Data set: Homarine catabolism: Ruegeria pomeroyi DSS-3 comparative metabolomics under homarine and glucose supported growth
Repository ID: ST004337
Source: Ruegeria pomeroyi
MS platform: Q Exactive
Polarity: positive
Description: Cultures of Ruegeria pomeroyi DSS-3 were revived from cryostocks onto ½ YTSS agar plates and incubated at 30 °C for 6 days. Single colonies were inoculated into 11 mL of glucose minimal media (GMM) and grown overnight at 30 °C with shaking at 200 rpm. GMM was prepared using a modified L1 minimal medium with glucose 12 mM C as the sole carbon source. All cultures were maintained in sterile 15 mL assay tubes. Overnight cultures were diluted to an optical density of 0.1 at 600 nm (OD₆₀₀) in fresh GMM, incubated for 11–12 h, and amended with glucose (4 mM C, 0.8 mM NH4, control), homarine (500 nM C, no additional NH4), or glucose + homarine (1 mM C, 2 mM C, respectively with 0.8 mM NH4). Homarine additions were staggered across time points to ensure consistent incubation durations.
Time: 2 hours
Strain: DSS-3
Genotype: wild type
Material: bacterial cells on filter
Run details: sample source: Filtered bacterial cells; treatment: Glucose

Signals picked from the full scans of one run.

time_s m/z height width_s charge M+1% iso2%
583 713.5669 5.7e4 24 - - -
583 711.5685 4.2e4 13 - - -
583 740.5656 3.9e4 22 - - -
583 733.9960 3.5e4 47 - - -
583 527.5557 3.1e4 27 - - -
583 607.5590 2.6e4 9 - - -
583 226.7856 2.5e4 37 - - -
583 475.5508 2.4e4 20 - - -
583 528.5541 2.4e4 24 - - -
583 179.1624 2.3e4 14 - - -
583 119.0837 2.0e4 24 - - -
584 549.0647 9.5e4 28 - - -
584 312.5469 9.0e4 29 - - -
584 289.0409 6.6e4 33 - - -
584 472.5553 6.6e4 25 - - -
584 363.5532 4.0e4 35 - - -
584 605.5622 2.9e4 15 - - -
584 156.0324 2.8e4 11 - - -
584 368.5459 2.6e4 24 - - -
584 181.9989 2.5e4 43 - - -
584 211.9842 2.1e4 22 - - -
584 122.5473 1.9e4 10 - - -
585 872.0766 1.3e5 31 - - -
585 471.5568 5.8e4 16 - - -
585 551.5605 5.4e4 30 - - -
585 148.0969 4.5e4 11 - - -
585 578.5614 4.4e4 26 - - -
585 390.0543 2.7e4 10 - - -
585 345.0027 2.5e4 19 - - -
585 507.0451 2.0e4 6 - - -
586 194.0097 4.6e4 41 - - -
586 555.5548 3.7e4 29 - - -
586 872.5748 3.0e4 22 - - -
586 314.5441 3.0e4 25 - - -
586 823.0660 2.7e4 29 - - -
586 738.5700 2.6e4 20 - - -
587 871.0783 1.2e5 20 - - -
587 656.0696 1.2e5 31 - - -
587 421.5490 7.8e4 24 - - -
587 552.5595 7.5e4 20 - - -
587 498.0570 6.4e4 6 - - -
587 313.5454 5.9e4 24 - - -
587 580.5590 4.1e4 28 - - -
587 526.5570 4.0e4 17 - - -
587 874.5713 4.0e4 24 - - -
587 502.0514 3.7e4 6 - - -
587 654.0720 3.7e4 21 - - -
587 817.0754 3.5e4 35 - - -
587 115.1233 3.5e4 8 - - -
588 875.0722 1.3e5 32 - - -
588 708.0734 5.5e4 32 - - -
588 524.5601 3.9e4 29 - - -
588 230.0469 2.6e4 39 - - -
588 226.7825 2.4e4 15 - - -
589 105.0450 4.9e4 69 - - -
589 87.0922 2.5e4 11 - - -
589 735.9929 2.0e4 37 - - -
589 123.8657 1.9e4 20 - - -
589 73.0348 1.8e4 11 - - -
590 554.5567 5.8e4 26 - - -
590 196.0069 3.4e4 38 - - -
590 193.1336 3.1e4 44 - - -
590 150.0915 2.2e4 24 - - -
590 112.0760 2.1e4 57 - - -
590 151.0965 2.0e4 24 - - -
590 129.1388 1.7e4 19 - - -
591 169.0357 7.0e4 10 - - -
591 443.0579 4.7e4 31 - - -
591 394.0486 4.5e4 31 - - -
591 208.1697 2.5e4 6 - - -
592 556.5542 2.3e4 13 - - -
592 128.0708 1.9e4 23 - - -
592 209.9874 3.5e4 55 - - -
593 122.5473 2.4e4 6 - - -
593 115.9577 1.7e4 18 - - -
593 504.0124 1.6e4 11 - - -
594 230.1023 8.3e4 10 - - -
594 138.0913 7.6e4 17 - - -
594 209.0429 5.0e4 16 - - -
594 183.9960 2.8e4 51 - - -
594 167.1543 2.6e4 44 - - -
594 248.1258 2.6e4 11 - - -
594 192.1748 1.9e4 30 - - -
594 103.0506 1.8e4 7 - - -
594 179.1623 1.8e4 37 - - -
595 642.2168 2.4e4 22 - - -
596 60.0582 1.7e5 34 - - -
596 60.0674 3.0e4 7 - - -
596 128.1071 2.2e4 10 - - -
597 184.0969 5.0e4 13 - - -
597 109.1015 2.5e4 76 - - -
597 144.1020 1.8e4 7 - - -
598 93.0219 1.2e5 17 - - -
598 242.2227 4.2e4 49 - - -
598 222.1488 1.6e4 7 - - -
599 218.2115 1.6e4 20 - - -
600 89.0351 4.0e4 23 - - -
600 140.0107 1.6e4 10 - - -
601 143.0815 6.1e4 14 - - -
601 256.0815 4.2e4 13 - - -
601 124.0394 3.0e4 17 - - -
601 160.0969 1.8e4 71 - - -
601 367.0710 1.7e4 8 - - -
602 247.0577 1.0e5 8 - - -
602 385.1287 7.1e4 14 1 20 -
602 391.9604 2.6e4 9 - - -
602 234.1853 2.2e4 71 - - -
602 167.1067 1.6e4 66 - - -
603 98.9846 3.0e4 11 - - -
603 195.1222 2.0e4 31 - - -
604 162.0761 1.9e5 9 - - -
604 269.1107 6.0e4 14 - - -
604 182.0330 4.9e4 19 - - -
604 144.0655 4.2e4 11 - - -
604 135.0475 3.6e4 15 - - -
604 226.1074 3.0e4 13 - - -
604 231.0724 2.6e4 12 - - -
604 291.0926 2.5e4 8 - - -
604 269.0396 2.2e4 6 - - -
605 244.1180 4.3e4 21 - - -
605 184.0302 2.4e4 36 - - -
605 256.1655 2.3e4 30 - - -
605 166.0499 1.9e4 45 - - -
605 261.0969 1.7e4 14 - - -
605 275.1348 1.6e4 13 - - -
606 153.0902 8.9e4 8 - - -
606 117.1137 8.1e4 11 - - -
606 203.0527 2.5e4 8 - - -
606 155.0871 2.5e4 8 - - -
606 148.0345 2.2e4 8 - - -
606 198.9652 1.7e4 8 - - -
606 199.1694 1.6e4 67 - - -
607 82.9455 9.2e4 7 - - -
607 292.0355 6.5e4 15 - - -
607 96.9222 5.3e4 9 - - -
607 138.9065 2.8e4 6 - - -
607 98.0605 2.8e4 16 - - -
607 294.0323 2.4e4 11 - - -
607 336.3260 2.2e4 89 - - -
607 198.8622 2.1e4 6 - - -
607 349.9940 1.8e4 9 - - -
607 140.9035 1.8e4 6 - - -
607 98.9192 1.8e4 12 - - -
607 351.9911 1.8e4 7 - - -
607 163.0794 1.6e4 7 - - -
607 288.2896 1.6e4 29 - - -
608 160.1332 1.4e5 14 1 10 -
608 204.0867 8.1e4 9 - - -
608 140.9591 4.7e4 55 - - -
608 103.1315 3.0e4 24 - - -
608 191.1108 2.7e4 48 - - -
608 146.1175 2.4e4 18 - - -
608 206.1024 1.8e4 56 - - -
609 122.0814 4.1e4 34 - - -
609 165.0671 3.4e4 8 - - -
609 128.0568 3.0e4 10 - - -
610 124.1002 2.8e4 11 - - -
610 138.0912 6.8e4 4 - - -
610 145.0972 3.3e4 62 - - -
610 139.0503 2.9e4 41 - - -
610 159.1573 2.2e4 40 - - -
611 142.0802 1.7e4 42 - - -
612 203.0152 5.4e4 11 - - -
612 106.0529 2.9e4 18 - - -
612 151.0866 1.8e4 38 - - -
613 261.1210 7.0e4 61 1 19 -
613 478.8650 1.9e4 19 - - -
614 158.1540 1.9e5 39 - - -
614 95.0497 2.1e4 74 - - -
615 64.0165 1.5e5 26 - - -
615 235.0805 3.6e4 61 - - -
616 263.1238 3.8e4 13 - - -
616 322.1067 3.4e4 14 - - -
616 112.0621 3.4e4 14 - - -
616 158.0812 2.3e4 71 - - -
616 266.0999 2.0e4 29 - - -
617 96.0561 2.2e4 15 - - -
617 105.0681 2.0e4 46 - - -
618 153.0738 2.1e4 64 - - -
618 115.0950 1.8e4 76 - - -
619 60.0582 1.3e5 7 1 9 -
622 299.1214 1.8e4 12 - - -
622 141.9546 1.6e4 43 - - -
623 60.0582 1.2e5 4 - - -
624 253.0296 2.4e4 11 - - -
624 111.0395 1.6e4 26 - - -
625 277.1395 9.8e4 11 1 15 -
625 125.0380 4.9e4 24 - - -
625 810.1331 4.7e4 23 - - -
625 91.0507 3.5e4 26 - - -
626 134.0813 2.8e4 15 - - -
627 201.1963 2.1e4 20 - - -
627 198.0430 2.0e4 12 - - -
628 102.0554 1.4e5 12 - - -
628 205.0683 3.6e4 13 - - -
628 215.0375 2.7e4 12 - - -
628 811.1348 1.9e4 17 - - -
628 214.0034 1.6e4 11 - - -
628 384.3583 1.6e4 61 - - -
629 164.0294 1.0e5 13 - - -
629 171.0735 5.9e4 12 - - -
630 152.0290 1.8e5 12 - - -
630 189.9850 3.5e4 11 - - -
630 129.0409 3.2e4 11 - - -
630 147.0736 2.7e4 10 - - -
630 234.0700 2.5e4 9 - - -
631 60.0582 1.3e5 16 - - -
631 233.0632 5.8e4 18 - - -
631 182.0480 2.0e4 47 - - -
631 193.0557 1.9e4 10 - - -
632 339.2642 2.0e4 60 - - -
632 385.0986 1.8e4 12 - - -
633 213.0846 2.0e4 11 - - -
633 174.0761 1.6e4 12 - - -
634 191.1027 1.7e5 12 1 9 -
636 312.1165 7.7e4 12 - - -
636 185.1281 2.0e4 66 - - -
636 352.2594 2.0e4 50 - - -
636 157.0285 1.8e4 57 - - -
636 87.0640 1.8e4 54 - - -
636 137.1074 1.6e4 55 - - -
637 155.1543 4.7e4 35 - - -
637 292.0442 4.0e4 11 - - -
637 233.1127 3.0e4 22 - - -
637 176.0918 3.0e4 22 - - -
637 203.9556 1.6e4 36 - - -
638 396.9160 2.6e4 53 - - -
638 334.0985 2.2e4 11 - - -
639 146.0812 2.3e4 16 - - -
640 254.0884 1.5e5 11 1 11 -
640 95.0245 9.9e4 5 - - -
641 189.0870 3.2e4 12 - - -
641 399.8911 2.1e4 36 - - -
641 360.3236 1.6e4 55 - - -
643 105.0427 8.0e4 58 - - -
643 102.0666 2.3e4 36 - - -
643 120.0558 2.0e4 13 - - -
643 162.1111 1.8e4 60 - - -
643 86.0970 1.7e4 65 - - -
644 62.9825 8.8e4 59 - - -
644 112.0621 4.5e4 20 - - -
644 300.8849 2.6e4 37 - - -
645 236.0725 3.3e4 59 - - -
646 316.1883 6.2e4 58 - - -
646 212.0741 2.7e4 21 - - -
646 107.9672 1.6e4 27 - - -
647 278.9031 9.2e4 54 - - -
647 356.8804 4.3e4 55 - - -
647 162.9291 1.7e4 27 - - -
647 210.0584 1.7e4 22 - - -
648 141.0509 8.3e4 63 - - -
648 70.0658 6.1e4 54 - - -
648 72.0451 1.6e4 54 - - -
649 60.0582 1.7e5 19 - - -
649 400.8875 5.6e4 63 - - -
649 278.9949 5.2e4 28 - - -
649 263.0738 4.7e4 23 - - -
649 137.9839 3.0e4 38 - - -
649 474.8935 2.3e4 35 - - -
649 259.1288 2.1e4 11 - - -
649 163.0329 2.0e4 21 - - -
649 294.8770 2.0e4 30 - - -
649 309.1292 1.7e4 5 - - -
649 212.0328 1.6e4 18 - - -
650 144.9275 6.9e4 54 - - -
650 261.0581 3.1e4 15 - - -
650 120.9725 2.0e4 23 - - -
651 141.0005 6.7e4 48 - - -
651 122.0065 3.8e4 40 - - -
651 78.9563 2.8e4 58 - - -
651 168.9461 2.0e4 31 - - -
651 294.9725 1.8e4 31 - - -
651 259.9505 1.8e4 48 - - -
652 271.1401 2.0e4 13 - - -
652 277.0967 1.8e4 58 - - -
652 552.8706 1.7e4 11 - - -
654 218.9364 4.8e4 54 - - -
654 300.9768 4.3e4 30 - - -
655 299.9427 2.2e4 24 - - -
655 416.8469 1.7e4 38 - - -
656 222.0972 3.5e4 11 - - -
657 60.0674 2.9e4 54 - - -
657 250.1778 2.8e4 39 - - -
658 180.1210 4.4e4 35 - - -
658 140.0374 2.7e4 59 - - -
658 193.0949 2.2e4 56 - - -
658 252.0458 1.9e4 14 - - -
658 174.0874 1.7e4 22 - - -
658 203.0527 5.8e4 17 - - -
658 91.0508 4.6e4 60 - - -
658 138.9689 3.2e4 30 - - -
658 317.1917 1.8e4 52 - - -
659 277.1394 2.5e4 14 - - -
659 82.0145 2.1e4 11 - - -
660 168.1212 2.5e4 19 - - -
661 171.1380 1.7e4 41 - - -
662 115.0505 2.7e4 17 - - -
662 143.1544 2.2e4 41 - - -
662 315.3006 2.0e4 59 - - -
662 151.0353 2.0e4 36 - - -
662 111.0808 1.6e4 64 - - -
663 131.0816 1.0e5 10 - - -
663 134.0189 6.5e4 8 - - -
663 172.0967 2.2e4 5 - - -
663 122.0270 1.9e4 55 - - -
663 100.0510 1.8e4 55 - - -
663 153.0771 1.6e4 32 - - -
664 164.1009 1.1e5 30 - - -
664 228.2323 2.4e4 26 - - -
664 182.0775 2.0e4 32 - - -
665 137.0378 6.5e4 11 - - -
665 106.0529 3.6e4 45 - - -
665 197.0963 3.3e4 10 - - -
665 165.0708 3.2e4 11 - - -
665 137.9839 2.9e4 7 - - -
665 85.0515 2.8e4 25 - - -
665 687.1007 2.4e4 8 - - -
665 84.9119 2.4e4 8 - - -
665 193.1588 2.2e4 7 - - -
665 100.0874 2.1e4 9 - - -
666 134.1004 1.2e5 11 - - -
666 171.0512 4.1e4 8 - - -
666 139.0503 3.0e4 10 - - -
666 215.0881 2.1e4 5 - - -
667 252.1442 5.2e4 66 - - -
667 168.0323 4.4e4 9 - - -
667 192.0436 4.3e4 14 - - -
667 150.0267 3.6e4 69 - - -
667 88.0511 3.4e4 24 - - -
667 91.0548 3.1e4 9 - - -
667 708.0796 2.6e4 6 - - -
667 96.0813 2.6e4 43 - - -
668 97.9918 1.4e5 65 - - -
668 133.0597 6.3e4 7 - - -
668 313.1433 5.3e4 73 - - -
668 261.1125 4.6e4 5 - - -
668 274.2739 3.9e4 6 - - -
668 102.0343 3.8e4 21 - - -
670 125.0381 9.3e4 69 - - -
670 182.1307 6.8e4 36 - - -
671 337.0970 9.3e4 9 - - -
671 170.0554 8.2e4 8 - - -
671 331.0922 7.0e4 9 - - -
671 161.1285 6.3e4 23 - - -
671 105.0447 5.9e4 18 - - -
671 193.0585 5.3e4 11 - - -
671 220.1333 5.0e4 15 - - -
671 161.0961 4.7e4 93 - - -
671 279.1590 3.4e4 22 - - -
671 85.0417 3.3e4 8 - - -
672 131.0472 1.8e5 12 - - -
672 337.1092 1.6e5 10 - - -
672 359.0912 1.1e5 11 - - -
672 146.6139 8.8e4 12 - - -
672 147.5409 7.5e4 9 - - -
672 152.1009 6.2e4 27 - - -
672 358.1639 5.8e4 12 - - -
672 228.0688 5.6e4 110 - - -
672 187.0305 4.8e4 14 - - -
673 180.0445 1.4e5 92 - - -
673 205.1295 1.4e5 10 - - -
673 125.0711 1.2e5 14 - - -
673 133.0606 1.2e5 6 - - -
673 207.0143 1.0e5 14 - - -
673 112.0396 9.2e4 13 - - -
673 61.0485 7.0e4 16 - - -
673 186.0356 4.5e4 13 - - -
673 129.6655 4.5e4 10 - - -
673 226.0497 4.4e4 10 - - -
673 267.0766 3.9e4 14 - - -
673 461.1843 3.7e4 6 - - -
673 100.1125 1.1e5 29 - - -
673 210.0724 1.0e5 13 - - -
673 141.0470 8.0e4 23 - - -
673 426.0476 6.8e4 11 - - -
673 396.3947 6.2e4 6 - - -
673 95.0189 4.8e4 28 - - -
673 355.0604 4.8e4 16 - - -
673 290.2689 3.9e4 15 - - -
674 315.1149 1.2e5 11 - - -
674 94.0656 1.2e5 46 - - -
674 91.0296 1.1e5 196 - - -
674 85.0290 9.8e4 13 - - -
674 165.0674 8.4e4 60 - - -
674 367.0940 6.3e4 16 - - -
674 140.0819 6.2e4 16 - - -
674 247.0357 5.8e4 15 - - -
674 85.0420 4.5e4 4 - - -
674 130.4362 4.2e4 7 - - -
674 150.0266 4.1e4 10 - - -
675 370.0523 6.9e4 10 - - -
675 521.1066 6.3e4 11 - - -
675 130.0864 5.0e4 5 - - -
675 215.0880 4.4e4 9 - - -
676 258.1101 6.9e4 15 - - -
676 103.0870 6.1e4 19 - - -
676 119.0688 5.4e4 34 - - -
676 854.1456 4.7e4 7 - - -
676 232.1195 4.2e4 28 - - -
676 119.0715 2.9e4 6 - - -
